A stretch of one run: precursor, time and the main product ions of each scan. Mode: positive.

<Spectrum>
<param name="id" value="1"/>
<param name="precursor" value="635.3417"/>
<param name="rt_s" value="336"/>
<masses>114.057 210.115 221.074 227.122 228.131 249.105 355.204 409.211 633.367 635.347</masses>
<heights>8 8 8 14 8 13 10 8 9 100</heights>
</Spectrum>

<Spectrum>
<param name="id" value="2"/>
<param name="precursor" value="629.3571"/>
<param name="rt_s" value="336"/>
<masses>100.114 227.128 253.147 387.238 417.234 441.250 594.341 611.330 612.355 629.355</masses>
<heights>19 100 24 35 21 19 19 33 17 17</heights>
</Spectrum>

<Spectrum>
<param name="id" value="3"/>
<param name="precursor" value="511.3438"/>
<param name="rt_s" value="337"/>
<masses>99.050 196.170 242.197 245.168 296.196 309.248 354.239 457.354 467.254 477.345</masses>
<heights>80 68 77 54 53 66 100 62 79 59</heights>
</Spectrum>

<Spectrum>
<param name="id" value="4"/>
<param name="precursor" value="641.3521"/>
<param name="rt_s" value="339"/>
<masses>133.102 135.076 189.114 227.126 313.189 397.222 415.242 453.246 623.337 624.338</masses>
<heights>13 14 13 100 14 39 24 64 36 17</heights>
</Spectrum>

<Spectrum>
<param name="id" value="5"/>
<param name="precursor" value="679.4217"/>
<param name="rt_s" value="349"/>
<masses>227.125 407.249 421.130 454.226 477.299 491.311 492.324 677.357 677.424 679.422</masses>
<heights>8 5 5 5 13 14 8 25 6 100</heights>
</Spectrum>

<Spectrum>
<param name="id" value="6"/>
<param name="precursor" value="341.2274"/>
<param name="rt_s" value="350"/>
<masses>116.003 159.101 191.111 225.035 235.125 245.157 296.295 297.299 297.315 307.231</masses>
<heights>40 39 46 37 35 32 100 35 34 40</heights>
</Spectrum>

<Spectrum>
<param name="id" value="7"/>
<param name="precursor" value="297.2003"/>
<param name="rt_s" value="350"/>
<masses>123.083 157.096 184.135 194.060 219.170 239.856 240.234 279.144 281.052 297.204</masses>
<heights>31 19 33 20 23 9 23 27 31 100</heights>
</Spectrum>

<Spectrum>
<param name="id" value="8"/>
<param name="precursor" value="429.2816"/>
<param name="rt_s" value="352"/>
<masses>139.110 155.111 191.987 225.131 226.007 262.076 295.006 321.128 402.168 429.281</masses>
<heights>5 4 5 3 3 5 3 3 3 100</heights>
</Spectrum>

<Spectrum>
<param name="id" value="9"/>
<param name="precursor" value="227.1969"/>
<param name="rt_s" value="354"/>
<masses>123.079 124.038 191.148 209.151</masses>
<heights>63 100 95 84</heights>
</Spectrum>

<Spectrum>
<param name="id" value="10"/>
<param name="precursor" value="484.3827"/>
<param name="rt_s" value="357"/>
<masses>130.049 131.068 149.096 163.152 190.112 193.035 195.116 265.154 467.348 484.379</masses>
<heights>19 22 20 20 23 21 19 20 86 100</heights>
</Spectrum>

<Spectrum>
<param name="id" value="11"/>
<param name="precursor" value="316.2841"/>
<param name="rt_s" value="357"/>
<masses>106.083 226.245 237.060 255.232 276.126 285.112 298.206 298.269 314.237 316.280</masses>
<heights>100 25 18 57 22 21 17 17 21 96</heights>
</Spectrum>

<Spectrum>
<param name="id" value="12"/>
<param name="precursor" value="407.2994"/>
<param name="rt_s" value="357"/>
<masses>101.060 133.084 207.108 209.071 227.200 228.204 301.239 344.145 345.253 361.314</masses>
<heights>5 11 5 5 100 10 10 6 5 6</heights>
</Spectrum>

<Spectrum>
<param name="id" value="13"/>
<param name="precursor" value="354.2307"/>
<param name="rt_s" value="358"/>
<masses>107.071 109.099 155.107 166.043 173.095 273.129 294.207 301.217 331.303 335.253</masses>
<heights>75 96 100 76 74 78 93 99 78 76</heights>
</Spectrum>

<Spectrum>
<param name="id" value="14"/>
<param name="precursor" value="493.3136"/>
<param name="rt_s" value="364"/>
<masses>242.031 307.195 359.265 393.309 419.173 437.188 442.186 463.541 491.337 493.310</masses>
<heights>7 9 7 8 7 10 9 10 11 100</heights>
</Spectrum>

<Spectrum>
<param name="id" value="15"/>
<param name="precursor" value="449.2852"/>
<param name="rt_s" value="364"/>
<masses>200.097 215.179 301.235 383.158 402.166 419.182 431.379 447.255 447.299 449.288</masses>
<heights>7 6 6 12 9 11 6 5 7 100</heights>
</Spectrum>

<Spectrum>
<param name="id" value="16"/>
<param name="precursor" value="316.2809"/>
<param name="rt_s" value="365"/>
<masses>106.084 212.158 239.128 254.206 254.248 255.247 262.812 263.083 298.240 316.282</masses>
<heights>43 7 10 8 100 17 10 7 8 37</heights>
</Spectrum>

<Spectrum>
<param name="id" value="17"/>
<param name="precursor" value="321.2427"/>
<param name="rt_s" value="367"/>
<masses>95.085 127.107 141.089 203.172 319.224</masses>
<heights>98 84 100 90 84</heights>
</Spectrum>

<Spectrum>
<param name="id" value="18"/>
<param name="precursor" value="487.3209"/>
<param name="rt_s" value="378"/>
<masses>159.119 183.128 190.164 247.211 293.245 296.971 306.171 345.236 469.317 487.322</masses>
<heights>4 3 3 3 3 3 3 3 3 100</heights>
</Spectrum>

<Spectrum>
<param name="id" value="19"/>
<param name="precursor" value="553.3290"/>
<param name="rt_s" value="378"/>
<masses>127.080 155.106 227.200 237.108 261.156 296.122 391.211 393.224 551.385 553.334</masses>
<heights>12 10 36 11 11 11 13 11 23 100</heights>
</Spectrum>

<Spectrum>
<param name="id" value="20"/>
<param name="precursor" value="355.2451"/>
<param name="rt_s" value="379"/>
<masses>95.018 99.063 109.100 131.089 149.094 177.086 183.063 248.246 331.301 355.243</masses>
<heights>6 6 6 6 6 13 6 6 7 100</heights>
</Spectrum>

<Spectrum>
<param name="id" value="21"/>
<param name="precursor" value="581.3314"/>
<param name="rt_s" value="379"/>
<masses>87.043 89.058 227.128 239.110 301.141 393.224 394.226 565.407 579.308 581.324</masses>
<heights>8 6 6 7 11 22 14 8 24 100</heights>
</Spectrum>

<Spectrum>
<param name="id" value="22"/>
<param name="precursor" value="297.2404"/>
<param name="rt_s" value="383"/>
<masses>101.085 139.149 161.128 183.137 193.158 211.168 245.229 251.232 279.233 297.239</masses>
<heights>15 16 16 100 17 19 21 61 79 67</heights>
</Spectrum>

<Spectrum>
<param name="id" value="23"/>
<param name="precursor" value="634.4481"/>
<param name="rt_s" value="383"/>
<masses>89.059 133.085 177.117 247.208 248.209 290.245 291.240 307.193 631.325 634.446</masses>
<heights>12 10 17 12 10 9 12 9 10 100</heights>
</Spectrum>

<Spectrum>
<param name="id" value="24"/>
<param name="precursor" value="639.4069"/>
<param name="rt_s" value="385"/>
<masses>133.087 161.135 184.073 204.184 231.125 287.138 398.232 419.300 637.419 639.406</masses>
<heights>11 10 41 7 7 7 7 7 17 100</heights>
</Spectrum>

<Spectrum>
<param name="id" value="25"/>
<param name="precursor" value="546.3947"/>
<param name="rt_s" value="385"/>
<masses>177.111 247.209 265.165 292.235 403.229 511.352 529.375 530.359 544.355 546.403</masses>
<heights>11 17 10 11 11 17 63 10 12 100</heights>
</Spectrum>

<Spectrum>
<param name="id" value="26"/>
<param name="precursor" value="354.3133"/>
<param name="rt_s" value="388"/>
<masses>95.087 99.066 199.065 201.160 237.202 313.286 331.302 337.231 338.321 354.316</masses>
<heights>27 16 18 22 20 35 100 17 19 79</heights>
</Spectrum>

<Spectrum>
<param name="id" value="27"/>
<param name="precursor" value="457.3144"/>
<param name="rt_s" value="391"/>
<masses>99.081 133.089 173.135 226.078 307.249 367.176 379.207 441.343 455.364 457.314</masses>
<heights>8 8 9 9 13 6 7 7 12 100</heights>
</Spectrum>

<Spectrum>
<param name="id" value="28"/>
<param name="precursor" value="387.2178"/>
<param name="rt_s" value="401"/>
<masses>148.990 385.292 387.218</masses>
<heights>16 100 11</heights>
</Spectrum>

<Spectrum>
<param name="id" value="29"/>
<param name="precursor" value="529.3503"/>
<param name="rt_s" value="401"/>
<masses>125.055 163.149 245.134 283.273 393.303 437.308 451.317 470.347 509.395 529.345</masses>
<heights>51 50 77 64 82 54 75 82 51 100</heights>
</Spectrum>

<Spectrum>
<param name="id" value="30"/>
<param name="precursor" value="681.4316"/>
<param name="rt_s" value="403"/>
<masses>184.070 283.263 425.226 494.333 637.414 663.448 678.385 679.413 679.468 681.434</masses>
<heights>14 14 6 4 4 3 4 6 7 100</heights>
</Spectrum>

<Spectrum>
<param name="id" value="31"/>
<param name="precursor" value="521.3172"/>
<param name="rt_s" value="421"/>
<masses>89.060 177.110 191.107 247.074 265.083 333.193 409.198 455.269 485.348 521.325</masses>
<heights>11 16 15 11 31 13 59 12 14 100</heights>
</Spectrum>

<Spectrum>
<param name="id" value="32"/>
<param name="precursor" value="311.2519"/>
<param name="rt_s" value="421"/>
<masses>77.006 95.084 109.102 123.117 147.087 149.029 189.123 253.287 298.199 311.256</masses>
<heights>1 2 2 1 2 2 2 1 1 100</heights>
</Spectrum>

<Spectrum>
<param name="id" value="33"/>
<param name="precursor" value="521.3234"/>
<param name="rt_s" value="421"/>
<masses>185.114 187.151 221.146 235.126 311.297 329.281 409.197 410.195 519.329 521.319</masses>
<heights>16 11 13 12 11 11 73 32 14 100</heights>
</Spectrum>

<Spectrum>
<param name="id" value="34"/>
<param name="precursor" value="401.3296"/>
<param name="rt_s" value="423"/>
<masses>133.098 171.141 193.197 282.235 283.256 286.217 313.200 383.314 384.318 399.305</masses>
<heights>27 23 27 21 17 17 17 100 18 83</heights>
</Spectrum>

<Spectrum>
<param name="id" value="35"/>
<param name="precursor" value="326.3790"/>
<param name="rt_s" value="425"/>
<masses>121.103 189.162 270.087 276.237 289.257 291.270 307.271 308.178 310.287 326.375</masses>
<heights>10 10 5 6 4 9 6 5 7 100</heights>
</Spectrum>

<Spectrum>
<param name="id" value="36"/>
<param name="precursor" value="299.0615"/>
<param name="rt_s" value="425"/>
<masses>209.033 225.042 228.034 256.258 257.265 266.999 279.193 281.048 283.030 299.058</masses>
<heights>19 17 18 26 28 30 17 29 65 100</heights>
</Spectrum>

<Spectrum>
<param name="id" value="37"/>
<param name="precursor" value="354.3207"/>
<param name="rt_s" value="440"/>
<masses>77.007 95.014 117.033 147.087 313.291 319.309 331.300 332.306 349.317 354.318</masses>
<heights>9 6 7 10 24 12 100 23 18 98</heights>
</Spectrum>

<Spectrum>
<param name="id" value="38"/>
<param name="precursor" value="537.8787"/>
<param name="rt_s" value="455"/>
<masses>89.061 133.085 177.113 221.148 225.258 276.155 313.311 333.189 525.288 529.371</masses>
<heights>31 100 87 29 21 23 23 28 23 51</heights>
</Spectrum>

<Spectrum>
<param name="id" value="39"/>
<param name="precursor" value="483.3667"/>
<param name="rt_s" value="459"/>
<masses>109.105 167.078 177.114 227.127 243.152 339.282 357.338 425.338 481.351 483.367</masses>
<heights>12 11 14 11 13 13 12 20 80 100</heights>
</Spectrum>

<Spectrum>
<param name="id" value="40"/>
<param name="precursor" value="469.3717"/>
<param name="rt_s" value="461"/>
<masses>149.128 157.104 171.115 179.182 185.103 188.153 253.200 283.206 409.346 467.351</masses>
<heights>51 61 60 100 57 51 58 66 93 67</heights>
</Spectrum>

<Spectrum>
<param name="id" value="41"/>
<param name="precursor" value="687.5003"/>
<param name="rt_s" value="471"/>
<masses>133.089 309.226 378.236 427.276 667.508 684.550 685.470 685.505 685.561 687.503</masses>
<heights>2 2 2 2 2 3 2 2 2 100</heights>
</Spectrum>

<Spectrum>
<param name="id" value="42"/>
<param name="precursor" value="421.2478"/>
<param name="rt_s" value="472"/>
<masses>108.079 173.139 195.120 196.997 203.145 309.116 326.271 363.302 419.373 421.247</masses>
<heights>13 12 23 48 15 19 12 12 23 100</heights>
</Spectrum>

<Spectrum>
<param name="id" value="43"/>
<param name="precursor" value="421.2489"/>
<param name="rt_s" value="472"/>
<masses>97.098 133.086 173.130 195.120 196.998 265.140 309.117 310.126 419.369 421.244</masses>
<heights>12 11 6 9 51 7 32 6 18 100</heights>
</Spectrum>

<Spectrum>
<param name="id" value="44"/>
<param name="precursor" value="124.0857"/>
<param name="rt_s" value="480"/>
<masses>107.055 124.088</masses>
<heights>3 100</heights>
</Spectrum>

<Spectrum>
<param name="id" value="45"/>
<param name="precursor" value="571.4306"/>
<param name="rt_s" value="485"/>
<masses>89.061 133.088 177.112 188.104 253.288 377.210 562.915 565.396 565.893 571.433</masses>
<heights>34 100 96 27 29 36 29 81 42 24</heights>
</Spectrum>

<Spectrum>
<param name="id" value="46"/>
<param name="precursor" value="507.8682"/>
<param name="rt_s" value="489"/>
<masses>89.059 133.086 177.112 221.136 341.341 373.214 481.262 499.353 499.853 507.866</masses>
<heights>43 100 70 27 53 35 42 80 39 38</heights>
</Spectrum>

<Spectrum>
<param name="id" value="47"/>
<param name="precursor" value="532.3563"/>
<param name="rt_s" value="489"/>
<masses>125.134 133.086 173.154 175.130 177.112 231.197 254.139 377.213 521.368 532.360</masses>
<heights>12 33 21 21 45 16 14 12 17 100</heights>
</Spectrum>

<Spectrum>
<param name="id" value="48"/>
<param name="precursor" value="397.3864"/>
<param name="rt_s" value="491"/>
<masses>113.126 177.131 177.160 189.168 203.175 215.176 278.028 379.342 395.357 397.387</masses>
<heights>8 7 8 21 9 11 7 8 12 100</heights>
</Spectrum>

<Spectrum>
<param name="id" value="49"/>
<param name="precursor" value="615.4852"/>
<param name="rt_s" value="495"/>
<masses>125.094 217.142 239.236 283.260 285.204 313.271 359.240 360.247 455.375 597.464</masses>
<heights>51 58 39 36 29 63 100 28 95 100</heights>
</Spectrum>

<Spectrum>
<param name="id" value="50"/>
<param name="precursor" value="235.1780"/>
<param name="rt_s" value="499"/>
<masses>86.095 178.118 235.178</masses>
<heights>28 7 100</heights>
</Spectrum>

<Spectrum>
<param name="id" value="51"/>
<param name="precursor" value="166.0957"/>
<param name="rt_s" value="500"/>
<masses>124.086 149.082 153.000 166.098</masses>
<heights>15 7 2 100</heights>
</Spectrum>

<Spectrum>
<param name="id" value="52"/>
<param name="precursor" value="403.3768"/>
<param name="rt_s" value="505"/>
<masses>107.068 133.084 137.056 149.028 151.095 151.154 214.100 329.161 401.342 403.372</masses>
<heights>22 37 20 19 100 23 17 19 66 81</heights>
</Spectrum>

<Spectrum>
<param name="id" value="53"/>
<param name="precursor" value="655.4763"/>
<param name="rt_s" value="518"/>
<masses>143.107 173.151 211.178 233.170 239.083 401.230 411.360 456.301 552.363 655.476</masses>
<heights>2 3 2 2 2 3 2 2 2 100</heights>
</Spectrum>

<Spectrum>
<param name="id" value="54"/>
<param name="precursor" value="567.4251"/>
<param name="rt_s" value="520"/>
<masses>99.071 244.187 281.289 310.309 328.288 564.465 564.654 565.444 565.553 567.420</masses>
<heights>3 3 3 4 3 2 3 3 4 100</heights>
</Spectrum>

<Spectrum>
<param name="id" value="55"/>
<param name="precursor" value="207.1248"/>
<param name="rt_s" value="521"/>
<masses>124.075 150.064 164.077 165.115 166.093 166.118 167.095</masses>
<heights>15 11 6 100 12 14 22</heights>
</Spectrum>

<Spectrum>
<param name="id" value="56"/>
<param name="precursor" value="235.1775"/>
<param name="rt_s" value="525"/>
<masses>86.098 86.980 109.100 170.090 189.121 192.115 217.066 217.162 235.179</masses>
<heights>13 2 5 2 4 4 3 3 100</heights>
</Spectrum>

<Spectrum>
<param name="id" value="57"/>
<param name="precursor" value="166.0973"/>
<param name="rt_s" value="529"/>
<masses>124.087 125.083 126.064 158.916 166.095</masses>
<heights>27 6 6 1 100</heights>
</Spectrum>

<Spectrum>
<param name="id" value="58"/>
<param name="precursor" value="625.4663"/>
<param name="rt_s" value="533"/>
<masses>101.096 169.033 233.172 331.967 425.281 622.032 622.536 623.030 623.450 625.462</masses>
<heights>3 3 4 4 7 33 4 24 6 100</heights>
</Spectrum>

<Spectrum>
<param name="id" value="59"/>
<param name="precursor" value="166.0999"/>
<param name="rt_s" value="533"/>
<masses>84.046 120.073 124.084 125.074 166.096</masses>
<heights>4 3 18 1 100</heights>
</Spectrum>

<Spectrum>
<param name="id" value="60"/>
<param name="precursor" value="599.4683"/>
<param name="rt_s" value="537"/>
<masses>317.170 318.174 411.363 412.366 413.361</masses>
<heights>16 5 100 30 7</heights>
</Spectrum>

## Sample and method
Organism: Homo sapiens
Mass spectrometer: maXis
Preparation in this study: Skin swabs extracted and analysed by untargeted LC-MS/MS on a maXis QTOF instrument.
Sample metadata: material: skin swab; clinical group: healthy
Dataset: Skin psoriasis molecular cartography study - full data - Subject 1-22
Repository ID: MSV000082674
